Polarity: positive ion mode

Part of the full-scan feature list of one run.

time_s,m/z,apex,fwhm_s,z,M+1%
5,128.954,2.5e1,12,-,-
6,139.967,1.6e1,4,-,-
10,201.007,1.0e1,4,-,-
11,117.935,1.3e1,5,-,-
12,185.993,1.3e1,8,-,-
16,142.965,1.5e1,10,-,-
16,114.971,1.1e1,4,-,-
17,139.962,1.0e1,4,-,-
18,155.004,2.7e1,10,-,-
18,143.961,1.6e1,6,-,-
19,117.932,1.2e1,4,-,-
19,114.976,1.0e1,7,-,-
20,158.963,4.2e1,6,-,-
23,114.971,1.2e1,7,-,-
24,130.968,2.3e1,8,-,-
26,117.937,2.3e1,11,-,-
27,155.008,2.2e1,6,-,-
27,186.961,2.0e1,4,-,-
27,102.094,1.3e1,3,-,-
27,139.967,1.4e1,3,-,-
27,185.984,1.0e1,4,-,-
28,143.966,1.4e1,6,-,-
29,128.955,2.2e1,13,-,-
30,158.967,4.2e1,9,-,-
30,130.969,1.8e1,3,-,-
31,182.988,1.1e1,8,-,-
32,158.963,3.9e1,8,-,-
32,140.999,1.0e1,6,-,-
33,155.006,3.3e1,7,-,-
34,143.963,2.5e1,7,-,-
34,102.093,1.9e1,8,-,-
35,142.966,1.3e1,6,-,-
37,185.988,1.4e1,5,-,-
38,113.967,4.3e1,10,-,-
40,158.969,4.1e1,3,-,-
40,155.007,1.8e1,4,-,-
42,611.888,4.9e1,4,-,-
42,272.951,3.9e1,4,-,-
42,450.900,3.5e1,4,-,-
42,274.972,3.2e1,5,-,-
